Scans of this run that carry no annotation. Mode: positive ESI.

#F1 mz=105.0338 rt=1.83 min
Product m/z = 77.0392,89.0229,90.0161
rel. int. = 1.000,0.319,0.583

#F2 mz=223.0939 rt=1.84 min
Product m/z = 88.9573,97.0957,97.9891,99.0686,128.0009,139.9791,146.0273,147.9339,148.0838,155.0669,159.9700,161.0027,161.0961,162.9663,176.0067,177.9905,181.9298,182.0719,186.0884,198.1405,198.9642,200.9688,201.9762,204.9341,207.0085,207.0628,209.0646,210.0316,211.0500,219.0765,223.0925
rel. int. = 0.236,0.227,0.197,0.288,0.297,0.153,0.266,0.083,0.262,0.201,0.175,0.192,0.166,0.188,0.192,0.197,0.284,0.218,0.205,0.249,0.210,0.240,0.157,0.271,0.087,0.214,0.310,0.048,0.118,0.131,1.000

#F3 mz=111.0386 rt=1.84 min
Product m/z = 79.0183,87.0029,87.0363,88.0234,93.0519,96.0114,97.0291,99.0132,100.0586
rel. int. = 0.556,0.381,0.262,1.000,0.365,0.349,0.929,0.405,0.286

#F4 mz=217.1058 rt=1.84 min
Product m/z = 86.0338,93.0692,98.0009,105.0324,106.0340,116.0695,121.0637,127.1117,144.0805,145.0199,155.0075,155.1239,158.0821,159.9700,160.9926,161.0708,165.0848,168.0820,177.9295,179.0052,181.0887,182.0907,183.1009,191.0106,193.0163,194.9380,195.0525,199.0960,199.9469,201.0533,204.0568,204.0981,207.0371,207.0571,215.0693,217.1041
rel. int. = 0.356,0.333,0.515,0.636,0.341,0.364,0.402,0.409,0.326,0.424,0.356,0.295,0.318,0.288,0.402,0.523,0.417,0.326,0.470,0.318,0.273,0.333,0.826,0.326,0.356,0.364,0.439,0.265,0.341,0.273,0.576,0.409,0.500,0.371,0.273,1.000

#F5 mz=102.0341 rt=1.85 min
Product m/z = 79.0178,82.0191,82.9762,84.0099,84.0227,84.9547,88.0232,91.0271,95.0146,95.9763,97.0285,100.0320,100.1282
rel. int. = 0.519,0.101,0.045,0.114,0.049,0.075,1.000,0.183,0.047,0.067,0.360,0.215,0.039

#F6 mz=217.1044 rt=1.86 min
Product m/z = 99.0429,99.0805,105.0314,109.0275,115.0756,141.0915,143.9970,150.0208,154.9852,160.9875,162.0083,164.0773,172.1062,175.0320,175.0978,176.9327,177.9347,179.0005,182.1014,183.0971,183.1128,184.1057,186.9274,194.9453,195.0529,197.0097,197.0617,199.0202,199.0819,199.9525,200.0706,200.9772,201.9762,204.0559,215.0197,217.1039
rel. int. = 0.322,0.363,0.274,0.399,0.274,0.268,0.286,0.393,0.274,0.333,0.322,0.470,0.333,0.262,0.351,0.399,0.303,0.303,0.274,0.292,0.327,0.286,0.262,0.530,0.440,0.369,0.399,0.375,0.375,0.292,0.238,0.327,0.333,0.381,0.256,1.000

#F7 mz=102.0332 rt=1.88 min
Product m/z = 79.0165,84.9596,88.0228,91.0280,95.1211,97.0279,100.0326
rel. int. = 0.504,0.062,1.000,0.097,0.082,0.129,0.100

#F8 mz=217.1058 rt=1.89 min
Product m/z = 91.9275,95.0474,105.0323,113.9627,115.9772,127.0734,131.9788,139.0724,141.1315,143.9992,144.0827,150.1716,151.0182,155.0172,159.1059,161.9929,166.0055,167.0471,171.0903,172.0956,176.9308,179.0054,181.1205,183.1043,186.0827,194.9437,195.0511,197.0069,198.1151,198.9485,199.1406,200.0704,201.0530,204.0495,205.9682,212.9370
rel. int. = 0.261,0.404,0.727,0.286,0.373,0.255,0.385,0.311,0.248,0.248,0.354,0.534,0.292,0.360,0.360,0.286,0.435,0.373,0.317,0.354,0.453,0.466,0.267,0.447,0.410,0.273,1.000,0.590,0.379,0.336,0.255,0.280,0.453,0.298,0.329,0.472

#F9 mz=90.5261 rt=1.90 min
Product m/z = 74.9746,79.0184,87.9306,88.0218,88.0910
rel. int. = 0.225,0.729,0.248,1.000,0.032

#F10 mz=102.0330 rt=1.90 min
Product m/z = 79.0171,79.0484,79.0802,82.9598,84.9580,88.0236,89.0209,89.0415,89.1072,96.9995,97.0272,100.0345
rel. int. = 0.369,0.132,0.235,0.053,0.214,1.000,0.176,0.182,0.053,0.056,0.575,0.138

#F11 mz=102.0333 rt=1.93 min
Product m/z = 79.0180,84.9605,88.0232,88.0966,91.0299,91.9466,97.0291,100.0326
rel. int. = 0.855,0.407,1.000,0.062,0.129,0.080,0.139,0.027

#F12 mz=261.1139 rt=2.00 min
Product m/z = 84.0427,105.0341,123.0757,143.0204,155.0643,162.0082,180.0359,181.0511,183.0281,185.0807,187.0632,192.9940,194.0798,197.0197,199.0622,203.0339,204.9994,207.1023,216.0470,221.0553,222.0549,222.8622,223.2690,224.1760,228.7988,232.9252,237.0365,238.0355,240.0427,241.0912,242.0924,243.0834,243.1547,246.0028,259.0662,259.1238
rel. int. = 0.667,0.709,0.653,0.737,1.000,0.639,1.000,0.611,0.556,0.556,0.681,0.584,0.889,0.597,0.556,0.862,0.792,0.653,0.667,1.000,0.792,0.570,0.806,0.903,0.709,0.750,0.764,0.597,0.611,0.876,0.862,0.639,0.639,0.570,1.000,1.000

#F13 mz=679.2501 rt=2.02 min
Product m/z = 223.9973,282.0443,283.0502,283.1205,292.9561,296.9956,299.0894,313.0398,314.0396,337.0190,337.1040,338.1050,339.0331,339.1059,361.4368,365.1365,366.1407,367.1374,389.2030,396.1726,397.1506,433.2174,440.3851,453.9392,460.1448,467.0454,482.0609,485.1389,504.1341,520.0606,532.0855,533.0903,563.1619,603.0082,635.3305,637.3467
rel. int. = 0.039,0.044,0.036,0.039,0.045,0.048,0.042,0.045,0.036,0.041,0.655,0.113,0.036,0.041,0.047,1.000,0.314,0.100,0.059,0.038,0.041,0.054,0.051,0.037,0.038,0.038,0.052,0.037,0.035,0.044,0.050,0.039,0.049,0.037,0.049,0.038

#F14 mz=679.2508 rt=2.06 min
Product m/z = 105.0351,124.0879,164.0745,181.0858,195.0654,211.0237,232.1217,243.1018,286.0216,309.0635,336.1545,337.1048,338.1063,339.1063,365.0404,365.0898,365.1360,366.1403,366.2037,403.0842,445.0286,471.5679,479.0449,479.9810,505.1971,518.0767,524.2904,532.0352,536.0600,597.5866,611.5136,615.1425,632.0761,640.1456,650.0126,651.5494
rel. int. = 0.042,0.036,0.047,0.054,0.048,0.060,0.043,0.051,0.042,0.047,0.037,0.604,0.181,0.038,0.051,0.040,1.000,0.269,0.059,0.037,0.055,0.037,0.037,0.044,0.055,0.051,0.049,0.043,0.042,0.056,0.056,0.037,0.037,0.065,0.039,0.046

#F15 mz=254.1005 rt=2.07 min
Product m/z = 105.0310,133.0844,133.9689,145.0173,149.0578,150.0620,156.0958,160.0478,163.0738,169.0136,172.0973,173.0567,191.0680,195.1012,203.9331,208.9723,211.0554,215.0194,217.0474,219.1291,220.9251,232.1550,237.0762,237.1007,237.1512,239.1387,239.8732,240.2243
rel. int. = 0.291,0.336,0.336,0.552,0.306,0.612,0.410,0.381,0.784,0.351,1.000,0.231,0.134,0.709,0.328,0.381,0.328,0.239,0.388,0.366,0.306,0.567,0.254,0.351,0.388,0.291,0.358,0.127

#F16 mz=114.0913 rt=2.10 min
Product m/z = 83.5331,103.5104,110.5335,114.0932
rel. int. = 0.169,0.136,0.144,1.000

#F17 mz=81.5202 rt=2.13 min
Product m/z = 75.0074,79.0165
rel. int. = 0.614,1.000

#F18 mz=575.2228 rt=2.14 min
Product m/z = 168.0740,207.0024,211.0958,214.0613,222.0554,228.0684,243.0212,253.9331,261.0538,261.1144,261.1823,296.6839,305.1473,310.0639,313.1201,319.0519,327.1032,331.2333,337.1055,338.1134,339.1063,341.2404,365.1348,366.1349,367.1440,375.9467,376.0932,399.1302,412.1138,425.1323,435.0816,513.9532,527.3130,528.1488,572.2476,573.1183
rel. int. = 0.180,0.164,0.155,0.167,0.202,0.177,0.177,0.161,0.142,0.309,0.170,0.271,0.233,0.177,0.155,0.164,0.192,0.151,1.000,0.240,0.164,0.344,0.845,0.423,0.151,0.155,0.161,0.145,0.180,0.151,0.173,0.262,0.218,0.189,0.151,0.177

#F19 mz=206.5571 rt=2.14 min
Product m/z = 84.9546,97.0994,105.0340,107.0497,122.1048,123.0843,125.9852,128.9811,148.1247,149.0457,154.0138,155.0419,158.0169,158.0644,160.9949,162.0081,163.0067,164.0720,165.1076,172.0956,172.1217,176.9995,177.0895,178.0751,178.0963,179.0315,183.0145,187.0767,187.1039,191.0048,195.0532,195.0848,198.0423
rel. int. = 0.545,0.584,0.870,0.584,0.688,0.844,0.792,0.727,0.545,0.740,0.688,0.610,0.584,0.532,0.922,0.559,0.442,0.636,0.597,0.468,0.675,0.727,0.727,0.649,0.649,0.480,0.662,1.000,0.870,0.675,0.740,0.961,0.571

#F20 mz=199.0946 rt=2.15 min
Product m/z = 91.0527,95.0455,95.0862,99.0404,105.0330,113.9605,116.9793,123.0117,125.1199,135.0827,135.1060,137.0602,139.0700,139.0935,139.9789,151.0500,152.0388,153.0850,155.0147,156.9814,163.0727,165.0922,170.1372,173.0750,176.0143,176.0670,177.9743,178.0406,181.0348,181.0855,182.0904,183.1044,199.0937
rel. int. = 1.000,0.311,0.462,0.428,0.471,0.412,0.277,0.496,0.403,0.437,0.294,0.798,0.563,0.378,0.302,0.513,0.277,0.496,0.403,0.344,0.277,0.504,0.428,0.580,0.361,0.378,0.605,0.479,0.412,0.950,0.378,0.277,0.782

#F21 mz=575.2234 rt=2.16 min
Product m/z = 169.0471,229.0739,231.0656,242.0210,244.1071,259.0467,260.0556,261.1092,271.0316,285.0639,291.0229,299.0205,302.0087,321.1113,329.1811,337.1018,338.1079,339.1134,341.1485,347.1271,363.1357,365.1356,366.1348,374.0830,401.0954,404.0505,405.0863,414.1965,424.1078,431.2414,434.0770,451.0547,461.1346,471.1144,477.2961,541.1999
rel. int. = 0.184,0.227,0.184,0.246,0.153,0.171,0.209,0.607,0.184,0.162,0.156,0.190,0.153,0.181,0.181,1.000,0.199,0.218,0.212,0.162,0.206,0.863,0.421,0.156,0.193,0.305,0.190,0.221,0.156,0.246,0.165,0.174,0.230,0.159,0.178,0.193

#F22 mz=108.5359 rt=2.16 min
Product m/z = 82.0117,87.0064,97.0289
rel. int. = 0.965,0.456,1.000

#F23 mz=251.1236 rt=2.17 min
Product m/z = 87.0416,91.0508,105.0697,133.9688,135.1126,137.0516,151.0304,151.1477,161.0150,163.0802,165.0181,167.0856,169.0471,170.0723,172.0877,184.0406,189.0342,192.0338,197.9778,199.1040,206.0312,207.0166,209.0699,215.0513,215.1301,216.1402,217.1410,221.0403,223.0875,232.1003,233.1556,234.9593,235.1697,239.0679,247.9209,251.1219
rel. int. = 0.474,0.286,0.273,0.286,0.279,0.338,0.344,0.325,0.422,0.247,0.273,0.344,0.305,0.331,0.273,0.422,0.266,0.351,0.422,0.338,0.370,0.292,0.273,0.299,0.299,0.279,0.305,0.279,0.383,0.305,0.344,0.403,0.351,0.357,0.273,1.000

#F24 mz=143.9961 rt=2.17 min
Product m/z = 84.9604,85.0499,97.0661,98.9754,99.0843,101.9426,102.9709,103.9518,104.0065,104.0308,107.0867,121.9686,122.0181,125.0585,125.0946,125.9871,126.0623,127.0868,141.0086,141.0370,142.0423,143.9943
rel. int. = 0.602,0.441,0.763,0.475,0.407,0.288,0.254,0.475,0.848,0.475,0.280,0.373,0.331,0.381,1.000,0.763,0.432,0.365,0.593,0.390,0.551,0.271

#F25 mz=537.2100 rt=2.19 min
Product m/z = 181.0539,202.1596,211.0611,223.0876,223.1411,224.1282,225.1085,225.1353,253.0373,254.1042,259.0467,261.0731,261.1099,271.0873,278.0815,278.1180,279.0272,283.1211,296.1430,297.1566,317.1654,325.1463,337.1029,337.7785,338.1110,357.0804,358.0655,366.1465,370.1176,371.0782,407.0335,446.9809,467.2559,489.1672,489.7214,497.1320
rel. int. = 0.121,0.103,0.123,0.097,0.101,0.107,0.115,0.129,0.111,0.111,0.107,0.103,0.151,0.107,0.115,0.145,0.111,0.105,0.107,0.109,0.119,0.103,1.000,0.149,0.343,0.137,0.101,0.119,0.105,0.109,0.111,0.167,0.105,0.117,0.111,0.115

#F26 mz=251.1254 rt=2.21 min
Product m/z = 105.0330,116.0286,125.0976,133.9711,136.0039,147.0668,147.9868,150.0571,156.8071,165.0922,166.1105,169.0471,171.0357,171.1163,177.0207,181.0188,181.0429,181.1205,193.0159,193.0822,193.1274,205.1159,206.9996,209.0240,213.1111,219.0290,219.0585,220.0247,223.0520,225.0078,232.1247,233.0747,234.0795,235.0997,237.1160,251.1288
rel. int. = 0.151,0.253,0.151,0.171,0.145,0.188,0.148,0.145,0.312,0.184,0.155,0.148,0.250,0.178,0.240,0.145,0.145,0.155,0.161,0.164,0.217,0.201,0.168,0.155,0.204,0.171,0.191,0.155,0.181,0.171,0.197,0.227,0.171,0.145,0.197,1.000

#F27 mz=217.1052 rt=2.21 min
Product m/z = 87.0714,93.0748,95.0454,104.9678,105.0371,135.0757,139.0864,141.1480,152.0192,153.0997,155.1064,160.9921,163.0295,169.1195,170.0542,176.9334,179.0049,181.0870,183.0656,183.1026,195.0490,199.0256,199.0946,200.0703,201.0840,201.1113,204.0559,207.0367,214.0584,217.1027
rel. int. = 0.260,0.199,0.208,0.277,0.268,0.238,0.186,0.277,0.225,0.251,0.416,0.255,0.203,0.212,0.251,0.165,0.290,0.199,0.255,0.216,0.264,0.195,0.468,0.190,0.182,0.169,0.247,0.195,0.286,1.000

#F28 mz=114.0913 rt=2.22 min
Product m/z = 95.9275,114.0919
rel. int. = 0.125,1.000

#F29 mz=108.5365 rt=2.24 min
Product m/z = 79.0148,91.0527,91.1058,100.8854
rel. int. = 1.000,0.246,0.328,0.836

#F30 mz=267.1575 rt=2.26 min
Product m/z = 81.0692,97.0661,111.0776,165.0257,169.1013,173.0514,174.9896,187.0086,187.1147,191.0706,192.0200,197.0877,202.0775,202.1256,205.0617,209.1199,214.0873,215.1038,216.9301,221.0255,225.0458,232.1336,233.0827,233.1508,234.0429,236.0730,239.0208,248.0743,249.1056,249.1534,250.0762,251.0833,251.2030,259.0018,259.1170,267.1562
rel. int. = 0.323,0.368,0.316,0.258,0.284,0.522,0.413,0.361,0.426,0.303,0.316,0.400,0.290,0.277,0.323,0.284,0.387,0.297,0.264,0.264,0.342,0.290,0.335,0.297,0.239,0.406,0.226,0.316,0.329,0.252,0.374,0.297,0.290,0.245,0.387,1.000

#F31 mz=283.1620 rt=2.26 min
Product m/z = 89.0602,105.0323,105.0554,135.1196,137.0595,139.1156,144.9957,149.1306,153.1021,171.1422,174.0257,177.1661,180.0330,183.0736,185.0805,194.9847,197.0293,201.1037,208.0448,216.1022,217.0766,219.1143,225.1074,225.1561,228.0022,240.0517,244.0977,252.1208,255.0748,257.0983,263.1491,265.1056,265.1393,265.2658,273.1263,279.0769
rel. int. = 0.323,1.000,0.413,0.381,0.439,0.464,0.348,0.316,0.335,0.342,0.303,0.310,0.387,0.735,0.342,0.387,0.452,0.297,0.335,0.542,0.335,0.471,0.316,0.452,0.303,0.342,0.368,0.297,0.316,0.316,0.361,0.355,0.381,0.303,0.394,0.407

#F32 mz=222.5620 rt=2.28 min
Product m/z = 83.0485,105.0339,109.1042,112.9863,113.9839,125.0532,130.0490,134.9371,136.9283,137.0586,138.0589,139.9600,145.0987,153.0529,159.0733,159.9672,159.9999,161.0150,170.9966,172.0981,183.0494,185.0766,189.0506,192.0466,194.0282,197.0809,200.9910,201.1376,206.1166,210.0649,211.0467,213.1285,220.0571,220.9546
rel. int. = 0.667,0.622,0.600,0.622,0.533,0.600,0.556,0.389,0.855,0.967,0.633,0.344,0.645,0.700,0.855,0.456,0.489,0.467,0.344,0.378,0.722,0.500,0.822,0.633,0.578,0.355,0.433,0.645,0.500,1.000,0.544,0.422,0.456,0.467

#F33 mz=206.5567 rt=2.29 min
Product m/z = 85.0646,105.0331,107.0887,113.9075,123.0767,124.9065,137.0912,145.1107,147.1150,149.0578,152.0780,153.0756,160.9848,162.9939,165.0948,166.1387,169.0842,174.0506,176.0644,177.0762,182.9822,184.9940,186.0420,188.1196,190.0909,195.0466,195.0764,195.9187,197.0147,199.0620,204.0537
rel. int. = 0.739,1.000,0.696,0.543,0.435,0.446,0.446,0.413,0.370,0.565,0.457,0.533,0.500,0.315,0.337,0.728,0.652,0.793,0.620,0.543,0.457,0.413,0.804,0.500,0.489,0.652,0.587,0.446,0.587,0.554,0.696

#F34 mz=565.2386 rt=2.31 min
Product m/z = 133.0386,153.0531,167.0730,186.0232,208.0079,220.0662,249.1028,251.1252,252.1403,254.0221,258.0081,267.1379,273.0257,283.1575,287.1089,290.0778,291.0945,304.1169,306.0721,317.0135,327.0567,327.0963,337.1056,338.1049,342.9249,365.1358,366.1473,369.1148,385.1523,393.0410,453.1267,463.1569,482.0526,498.0107,508.9178,530.1021
rel. int. = 0.149,0.137,0.137,0.139,0.151,0.147,0.125,1.000,0.147,0.149,0.144,0.151,0.130,0.142,0.228,0.156,0.149,0.147,0.130,0.130,0.144,0.202,0.238,0.132,0.125,0.389,0.161,0.130,0.159,0.132,0.135,0.161,0.161,0.130,0.154,0.130

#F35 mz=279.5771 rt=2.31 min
Product m/z = 105.0352,135.0481,137.0564,145.0222,149.0228,149.0482,151.0721,154.0583,165.9928,168.0226,169.0861,179.0316,189.0481,194.9739,195.0461,218.9498,219.0587,221.0831,224.0302,225.0401,228.0626,229.0334,232.0522,235.0846,239.0427,240.0181,244.1292,251.1215,252.0739,255.1863,255.8983,259.0663,260.0656,266.8326,268.0719,269.0717
rel. int. = 0.274,0.251,0.242,0.219,1.000,0.246,0.214,0.214,0.209,0.265,0.246,0.233,0.242,0.256,0.307,0.256,0.260,0.265,0.288,0.256,0.251,0.288,0.219,0.260,0.242,0.237,0.223,0.246,0.246,0.209,0.298,0.423,0.419,0.214,0.456,0.223

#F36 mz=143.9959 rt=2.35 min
Product m/z = 84.9564,85.0645,97.0700,99.0803,101.0732,103.9518,104.0085,107.0825,122.0191,125.9861,127.0756,130.0240,131.0052,131.0303,134.0355,140.0423,140.9779,141.0015,141.1314,143.9960
rel. int. = 0.388,0.479,0.459,0.571,0.479,0.510,0.571,0.418,0.428,0.571,0.704,0.521,0.561,0.755,0.673,0.745,0.316,0.571,0.173,1.000

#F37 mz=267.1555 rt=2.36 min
Product m/z = 109.0667,123.0799,147.1149,149.0650,151.0450,151.1061,159.1309,171.1760,176.0247,179.0207,179.1032,181.0241,181.0589,183.0628,184.0648,186.0853,186.1124,189.0287,191.1051,195.0597,198.9637,208.1395,209.0791,209.1187,221.7473,226.0669,237.0852,238.2162,239.0540,240.9674,243.0582,249.0209,249.0762,250.1485,251.0864,261.0761
rel. int. = 0.612,0.657,0.791,0.821,0.672,0.806,0.612,0.686,0.657,0.895,0.925,0.552,0.702,0.642,0.806,1.000,0.567,0.761,0.746,0.836,0.552,0.597,0.806,0.597,0.537,0.910,0.791,0.791,0.971,0.702,0.940,0.597,0.657,0.806,0.806,0.836

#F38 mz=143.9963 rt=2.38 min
Product m/z = 74.9729,84.9590,97.0645,99.0506,101.0692,104.0065,104.0308,107.0846,109.0294,121.8961,121.9642,122.0215,125.9507,125.9869,127.0352,127.0741,143.9994
rel. int. = 0.483,1.000,0.245,0.116,0.395,0.653,0.361,0.340,0.354,0.129,0.347,0.347,0.218,0.272,0.252,0.367,0.374

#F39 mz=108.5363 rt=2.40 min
Product m/z = 76.9989,87.0015,97.0289,97.9883,106.0339
rel. int. = 0.877,0.912,0.737,0.965,1.000

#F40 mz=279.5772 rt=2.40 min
Product m/z = 81.0692,105.0269,119.0918,123.0778,124.0414,124.9932,128.9879,149.0215,149.8283,150.0246,159.0959,183.0361,184.0704,192.9911,193.0236,197.1480,199.0736,201.0784,213.0793,214.1748,221.0800,222.0838,223.0520,225.1086,227.1805,230.1811,233.0677,237.0640,243.1194,251.0803,256.9073,259.0644,260.0622,261.1108,268.0757,270.0638
rel. int. = 0.461,0.443,0.652,0.461,0.478,0.443,0.469,1.000,0.522,0.565,0.426,0.452,0.443,0.496,0.652,0.443,0.487,0.739,0.435,0.548,0.687,0.574,0.565,0.496,0.426,0.478,0.469,0.443,0.435,0.504,0.496,0.687,0.530,0.478,0.878,0.461

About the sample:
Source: Homo sapiens
Instrument: maXis (Bruker Daltonics maXis series)
Preparation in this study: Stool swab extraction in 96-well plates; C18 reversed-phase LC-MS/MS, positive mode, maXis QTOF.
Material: human stool
Dataset: High/Low Biomass Swab/Extraction Study - C18-LC-MS/MS - Positive polarity
Keywords: HighBiomass, LowBiomass
